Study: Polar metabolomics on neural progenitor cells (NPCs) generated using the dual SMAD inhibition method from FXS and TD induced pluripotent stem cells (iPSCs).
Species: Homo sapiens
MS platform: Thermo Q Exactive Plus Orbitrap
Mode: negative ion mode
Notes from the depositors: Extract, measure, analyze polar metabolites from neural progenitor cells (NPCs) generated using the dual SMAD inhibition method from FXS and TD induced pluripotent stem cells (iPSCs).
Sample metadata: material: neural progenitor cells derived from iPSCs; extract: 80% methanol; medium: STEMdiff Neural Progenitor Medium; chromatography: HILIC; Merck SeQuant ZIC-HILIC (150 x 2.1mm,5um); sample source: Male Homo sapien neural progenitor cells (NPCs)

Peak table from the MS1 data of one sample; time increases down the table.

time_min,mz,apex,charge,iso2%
13.50,160.070,1.6e5,-,-
13.50,175.025,1.5e5,-,-
13.50,186.041,1.5e5,-,-
13.50,197.057,1.5e5,-,-
13.50,131.043,1.5e5,-,-
13.50,121.059,1.4e5,-,-
13.50,223.083,1.4e5,-,-
13.50,195.052,1.4e5,-,-
13.50,149.071,1.4e5,-,-
13.50,201.041,1.3e5,-,-
13.52,92.013,1.4e5,-,-
13.62,112.936,8.6e5,-,-
13.66,172.070,1.6e5,-,-
13.66,119.043,1.3e5,-,-
13.69,118.950,1.9e5,-,-
13.74,117.019,5.3e5,-,-
13.81,106.036,1.4e5,-,-
13.81,151.070,1.4e5,-,-
13.81,175.025,1.3e5,-,-
13.90,176.941,2.6e5,-,-
13.95,117.019,5.3e5,-,-
13.95,119.035,1.9e5,-,-
13.95,131.043,1.5e5,-,-
13.95,131.060,1.3e5,-,-
14.00,130.050,1.3e5,-,-
14.02,106.043,1.3e5,-,-
14.02,192.066,1.3e5,-,-
14.05,117.020,4.3e5,-,-
14.05,197.083,1.5e5,-,-
14.05,190.081,1.3e5,-,-
14.05,298.914,1.3e5,-,-
14.12,136.948,3.2e5,-,-
14.17,164.057,2.1e5,-,-
14.17,123.066,1.6e5,-,-
14.17,165.066,1.4e5,-,-
14.17,219.052,1.4e5,-,-
14.19,94.003,1.1e6,-,-
14.19,115.014,4.9e5,-,-
14.19,220.084,2.8e5,-,-
14.19,72.992,2.5e5,-,-
14.19,76.987,2.5e5,-,-
14.19,85.003,2.2e5,-,-
14.19,108.032,2.1e5,-,-
14.19,234.100,2.0e5,-,-
14.19,143.045,2.0e5,-,-
14.19,204.052,1.9e5,-,-
14.19,85.039,1.8e5,-,-
14.19,195.052,1.7e5,-,-
14.19,121.059,1.5e5,-,-
14.19,122.054,1.4e5,-,-
14.19,203.068,1.4e5,-,-
14.19,131.043,1.4e5,-,-
14.19,192.088,1.4e5,-,-
14.19,145.040,1.4e5,-,-
14.19,126.055,1.4e5,-,-
14.31,239.105,3.0e5,-,-
14.31,220.084,2.7e5,-,-
14.31,242.068,2.0e5,-,-
14.31,158.054,2.0e5,-,-
14.31,206.057,1.7e5,-,-
14.31,189.089,1.7e5,-,-
14.31,142.050,1.7e5,-,-
14.31,148.014,1.7e5,-,-
14.34,124.014,2.8e5,-,-
14.34,132.039,2.6e5,-,-
14.34,182.046,2.5e5,-,-
14.34,215.068,2.5e5,-,-
14.34,149.082,2.5e5,-,-
14.34,215.057,2.3e5,-,-
14.34,187.073,2.2e5,-,-
14.34,201.089,2.1e5,-,-
14.34,201.041,1.8e5,-,-
14.34,188.082,1.7e5,-,-
14.34,152.082,1.7e5,-,-
14.34,192.041,1.7e5,-,-
14.34,125.071,1.6e5,-,-
14.34,186.041,1.5e5,-,-
14.34,197.083,1.5e5,-,-
14.34,132.030,1.5e5,-,-
14.34,153.041,1.4e5,-,-
14.34,130.050,1.4e5,-,-
14.36,117.020,6.6e5,-,-
14.36,143.035,3.6e5,-,-
14.36,155.035,3.2e5,-,-
14.36,139.014,2.8e5,-,-
14.36,146.046,2.7e5,-,-
14.36,76.987,2.1e5,-,-
14.36,186.067,1.9e5,-,-
14.36,174.030,1.9e5,-,-
14.36,137.071,1.8e5,-,-
14.36,219.052,1.5e5,-,-
14.36,187.081,1.4e5,-,-
14.36,179.093,1.3e5,-,-
14.38,138.066,1.1e6,-,-
14.38,231.089,2.2e5,-,-
14.38,99.055,2.2e5,-,-
14.38,172.070,2.1e5,-,-
14.38,119.043,1.7e5,-,-
14.38,92.013,1.5e5,-,-
14.38,122.043,1.5e5,-,-
14.46,117.020,6.5e5,-,-
14.46,229.084,4.5e5,-,-
14.46,244.084,3.6e5,-,-
14.46,109.003,3.3e5,-,-
14.46,188.093,2.9e5,-,-
14.46,176.065,2.7e5,-,-
14.46,221.068,2.6e5,-,-
14.46,127.014,2.3e5,-,-
14.46,223.074,2.3e5,-,-
14.46,188.046,2.3e5,-,-
14.46,227.069,2.2e5,-,-
14.46,257.116,2.2e5,-,-
14.46,160.070,2.1e5,-,-
14.46,257.080,2.1e5,-,-
14.46,166.025,2.0e5,-,-
14.46,271.095,2.0e5,-,-
14.46,273.111,2.0e5,-,-
14.46,188.065,1.9e5,-,-
14.46,238.074,1.9e5,-,-
14.46,181.051,1.9e5,-,-
14.46,192.088,1.8e5,-,-
14.46,121.059,1.8e5,-,-
14.46,268.096,1.8e5,-,-
14.46,187.098,1.8e5,-,-
14.46,223.083,1.7e5,-,-
14.46,121.003,1.7e5,-,-
14.46,190.081,1.6e5,-,-
14.46,239.069,1.6e5,-,-
14.46,163.069,1.6e5,-,-
14.46,108.027,1.6e5,-,-
14.46,280.096,1.5e5,-,-
14.46,260.079,1.4e5,-,-
14.46,250.095,1.4e5,-,-
14.46,247.095,1.4e5,-,-
14.46,256.096,1.4e5,-,-
14.46,203.068,1.4e5,-,-
14.46,278.116,1.3e5,-,-
14.48,206.068,2.4e5,-,-
14.48,93.044,2.3e5,-,-
14.48,85.003,2.0e5,-,-
14.48,258.921,1.9e5,-,-
14.48,154.025,1.8e5,-,-
14.48,134.054,1.7e5,-,-
14.48,169.061,1.4e5,-,-
14.48,213.186,1.3e5,-,-
14.55,136.961,1.5e5,-,-
14.58,117.020,6.0e5,-,-
14.58,142.050,1.7e5,-,-
14.58,194.939,1.3e5,-,-
14.60,119.035,3.0e5,-,-
14.60,106.048,1.7e5,-,-
14.60,85.003,1.5e5,-,-
14.63,198.954,2.0e5,-,-
14.70,117.019,4.9e5,-,-
14.70,221.068,2.1e5,-,-
14.70,195.052,1.5e5,-,-
14.70,123.066,1.5e5,-,-
14.87,117.020,5.0e5,-,-
14.87,146.046,1.6e5,-,-
14.91,192.088,1.6e5,-,-
14.91,122.054,1.4e5,-,-
14.96,152.082,1.3e5,-,-
14.99,186.041,1.5e5,-,-
14.99,106.043,1.4e5,-,-
15.01,117.020,3.9e5,-,-
15.01,106.048,1.4e5,-,-
15.11,117.020,4.8e5,-,-
15.11,135.038,1.9e5,-,-
15.11,174.030,1.5e5,-,-
15.11,131.043,1.4e5,-,-
15.13,85.003,1.5e5,-,-
15.13,172.976,1.4e5,-,-
15.18,138.066,9.3e5,-,-
15.18,72.992,2.7e5,-,-
15.18,76.987,2.6e5,-,-
15.18,139.014,2.1e5,-,-
15.18,96.019,1.6e5,-,-
15.18,71.012,1.6e5,-,-
15.18,158.126,1.4e5,-,-
15.20,208.934,3.3e5,-,-
15.20,210.931,1.6e5,-,-
15.20,192.041,1.4e5,-,-
15.20,158.054,1.3e5,-,-
15.23,325.185,3.2e5,-,-
15.23,174.041,3.1e5,-,-
15.25,186.067,1.7e5,-,-
15.30,107.060,1.4e5,-,-
15.32,96.968,1.2e6,-,-
15.32,137.071,1.4e5,-,-
15.37,117.020,5.1e5,-,-
15.47,76.969,9.3e5,-,-
15.47,188.046,1.9e5,-,-
15.47,250.094,1.8e5,-,-
15.47,201.041,1.5e5,-,-
15.47,197.057,1.4e5,-,-
15.47,202.062,1.4e5,-,-
15.47,206.057,1.3e5,-,-
15.52,117.019,4.4e5,-,-
15.52,314.887,1.7e5,-,-
15.56,146.046,1.6e5,-,-
